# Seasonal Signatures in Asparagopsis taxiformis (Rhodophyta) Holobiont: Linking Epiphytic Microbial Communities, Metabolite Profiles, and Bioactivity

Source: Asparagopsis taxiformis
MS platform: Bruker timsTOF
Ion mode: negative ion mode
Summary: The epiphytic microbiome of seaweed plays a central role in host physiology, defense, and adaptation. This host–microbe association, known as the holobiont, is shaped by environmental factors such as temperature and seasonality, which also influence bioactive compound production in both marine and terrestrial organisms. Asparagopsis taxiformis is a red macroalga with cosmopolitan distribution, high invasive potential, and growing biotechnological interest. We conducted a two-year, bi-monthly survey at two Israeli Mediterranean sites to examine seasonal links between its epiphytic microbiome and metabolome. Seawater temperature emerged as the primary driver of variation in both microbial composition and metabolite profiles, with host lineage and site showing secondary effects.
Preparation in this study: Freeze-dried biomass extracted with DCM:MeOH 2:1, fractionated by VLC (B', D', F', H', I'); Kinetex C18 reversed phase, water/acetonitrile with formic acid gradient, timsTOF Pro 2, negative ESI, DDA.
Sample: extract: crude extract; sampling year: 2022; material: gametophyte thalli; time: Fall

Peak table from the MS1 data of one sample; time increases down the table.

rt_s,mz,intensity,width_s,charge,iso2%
344,536.5838,2.0e3,13,-,-
344,344.8785,1.8e3,45,-,-
344,291.8962,1.8e3,38,-,-
345,450.8406,1.6e3,47,-,-
347,540.8116,1.4e3,6,-,-
347,372.8616,1.2e3,9,-,-
348,408.8563,1.3e3,8,-,-
349,335.2235,1.6e3,4,-,-
349,161.1005,1.5e3,21,-,-
350,376.9071,2.2e3,182,-,-
350,562.7994,1.1e3,9,-,-
351,241.0738,1.3e3,6,-,-
351,114.9343,1.3e3,6,-,-
352,500.8157,2.2e3,198,-,-
353,606.7804,1.3e3,10,-,-
357,311.8925,2.0e3,38,-,-
357,397.8604,1.7e3,34,-,-
357,625.1139,1.5e3,7,-,-
357,286.8912,1.1e3,21,-,-
359,165.1289,2.1e3,6,-,-
359,665.1061,1.4e3,5,-,-
360,204.9709,1.8e3,215,-,-
360,246.9427,1.8e3,123,-,-
361,270.9429,2.2e3,243,-,-
361,114.9344,1.4e3,11,-,-
363,417.8580,2.0e3,58,-,-
363,246.8991,1.3e3,18,-,-
364,447.1348,2.0e3,5,-,-
364,416.8996,1.6e3,65,-,-
367,227.1290,1.8e3,5,-,-
367,308.1873,1.5e3,7,-,-
377,220.1470,2.1e3,6,-,-
377,144.9649,1.5e3,36,-,-
378,546.8257,2.0e3,72,-,-
378,540.8137,1.5e3,25,-,-
379,166.9576,2.2e3,198,-,-
380,310.9355,2.2e3,171,-,-
380,562.8003,1.4e3,15,-,-
382,344.8782,1.7e3,14,-,-
382,522.8070,1.7e3,62,-,-
382,246.8987,1.7e3,21,-,-
382,291.8963,1.5e3,16,-,-
382,306.8980,1.4e3,17,-,-
385,244.8754,1.5e3,17,-,-
386,443.1095,1.5e3,14,-,-
386,114.9343,1.4e3,14,-,-
386,824.7257,1.1e3,12,-,-
387,184.9682,2.0e3,145,-,-
387,134.9735,1.6e3,11,-,-
387,408.8562,1.5e3,13,-,-
387,118.9519,1.4e3,13,-,-
387,458.8282,1.3e3,6,-,-
389,392.8562,1.5e3,16,-,-
391,337.1465,1.8e3,9,-,-
392,352.8645,2.3e3,69,-,-
393,286.8915,1.6e3,19,-,-
398,447.1672,1.9e3,13,-,-
398,386.1690,1.6e3,13,-,-
398,485.0915,1.6e3,7,-,-
399,365.1647,2.2e3,9,-,-
399,403.1765,2.1e3,14,-,-
402,337.1461,1.7e3,6,-,-
402,445.1335,1.7e3,12,-,-
403,429.1554,2.3e3,17,-,-
403,456.8350,2.0e3,51,-,-
403,435.1439,1.8e3,12,-,-
404,295.2286,2.1e3,5,-,-
404,546.8256,1.9e3,48,-,-
406,323.1689,1.9e3,16,-,-
406,416.8994,1.2e3,9,-,-
407,269.2131,2.1e3,12,-,-
408,434.8494,1.6e3,30,-,-
409,612.7975,2.3e3,51,-,-
409,211.1341,2.1e3,5,-,-
413,683.0701,2.1e3,11,-,-
413,431.1490,1.7e3,8,-,-
414,563.0907,2.3e3,9,-,-
414,523.0981,2.0e3,11,-,-
414,555.1235,1.7e3,7,-,-
414,553.1440,1.4e3,8,-,-
414,433.1640,1.4e3,6,-,-
416,293.2131,1.7e3,7,-,-
417,244.8752,1.7e3,70,-,-
418,318.2195,2.0e3,5,-,-
421,639.2408,2.2e3,5,-,-
421,394.8518,2.1e3,72,-,-
421,144.9650,1.6e3,79,-,-
425,297.2442,2.0e3,13,-,-
425,288.8882,1.4e3,23,-,-
427,347.8875,1.3e3,34,-,-
428,383.1873,1.6e3,8,-,-
429,180.9264,1.5e3,22,-,-
433,655.1377,2.3e3,5,-,-
433,443.1431,1.3e3,16,-,-
435,295.2282,2.3e3,10,-,-
439,469.2818,1.3e3,12,-,-
439,154.9475,1.2e3,10,-,-
441,299.2599,1.7e3,9,-,-
443,463.1749,1.8e3,8,-,-
446,403.1952,1.8e3,10,-,-
